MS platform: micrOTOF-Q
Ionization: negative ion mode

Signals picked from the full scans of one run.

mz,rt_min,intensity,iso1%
130.965,7.16,3.7e2,-
206.973,7.17,4.5e2,-
378.917,7.18,5.3e2,-
288.937,7.19,1.9e2,-
753.051,7.21,3.3e2,-
592.585,7.22,4.9e2,-
235.924,7.22,2.7e2,-
747.035,7.22,2.2e2,-
769.016,7.22,2.0e2,-
617.071,7.22,6.4e2,-
603.076,7.22,6.1e2,86
611.060,7.22,5.9e2,-
606.083,7.22,5.7e2,92
891.146,7.22,3.4e2,-
573.542,7.22,3.0e2,-
682.064,7.22,2.8e2,-
893.146,7.23,6.8e2,85
637.061,7.23,3.6e2,-
680.047,7.23,3.1e2,-
605.096,7.23,2.3e2,-
882.151,7.23,6.7e2,113
584.606,7.23,4.5e2,-
894.137,7.23,3.5e2,-
614.570,7.23,3.3e2,-
593.084,7.23,2.4e2,-
913.128,7.23,1.8e2,-
657.060,7.24,7.8e2,-
642.091,7.24,6.1e2,-
901.130,7.24,4.1e2,54
890.638,7.24,3.1e2,-
872.160,7.24,2.4e2,-
595.591,7.24,6.0e2,-
879.150,7.24,1.8e2,-
679.051,7.25,6.2e2,-
226.968,7.26,4.0e2,-
572.095,7.27,4.4e2,-
180.974,7.27,4.4e2,-
615.110,7.27,3.3e2,-
452.922,7.27,1.7e2,-
783.065,7.28,3.4e2,-
658.062,7.28,2.6e2,-
598.089,7.28,2.0e2,-
731.044,7.29,2.0e2,-
869.651,7.30,5.1e2,57
880.656,7.30,3.4e2,-
877.152,7.30,3.1e2,-
710.058,7.30,2.6e2,-
889.141,7.30,2.1e2,-
669.061,7.30,2.0e2,-
866.650,7.31,1.9e2,-
905.160,7.31,1.9e2,-
869.149,7.32,5.1e2,57
709.056,7.32,5.0e2,-
858.666,7.32,4.2e2,-
590.103,7.32,2.3e2,-
875.143,7.32,1.7e2,-
715.074,7.33,8.6e2,-
130.962,7.33,2.3e2,-
778.047,7.33,1.7e2,-
663.058,7.34,4.4e2,-
642.067,7.34,2.4e2,-
777.033,7.34,2.0e2,-
130.966,7.36,3.4e2,-
555.091,7.36,3.8e2,-
384.936,7.36,3.7e2,-
545.107,7.36,2.8e2,-
206.972,7.36,2.8e2,-
554.079,7.38,6.8e2,-
589.095,7.38,2.9e2,-
693.130,7.39,3.6e2,-
440.891,7.39,2.6e2,-
378.917,7.40,6.9e2,-
235.928,7.40,3.2e2,-
180.975,7.40,6.2e2,-
571.094,7.41,6.7e2,-
514.897,7.41,1.9e2,-
326.908,7.42,2.0e2,-
518.873,7.43,2.0e2,-
158.980,7.43,3.6e2,-
446.913,7.43,2.2e2,-
304.915,7.44,4.6e2,-
190.925,7.44,3.2e2,-
581.096,7.44,2.8e2,-
173.118,7.45,3.6e2,-
287.141,7.45,3.5e2,-
208.960,7.45,2.2e2,-
876.166,7.45,1.9e2,-
428.890,7.45,1.7e2,-
777.046,7.46,3.3e2,-
288.936,7.46,2.4e2,-
693.099,7.46,2.0e2,-
869.652,7.46,2.0e2,-
574.112,7.46,1.7e2,-
641.070,7.47,6.7e2,35
715.074,7.47,6.7e2,46
378.922,7.47,5.5e2,-
452.920,7.47,2.5e2,-
783.053,7.47,2.3e2,-
731.040,7.47,1.8e2,-
875.156,7.48,2.2e2,-
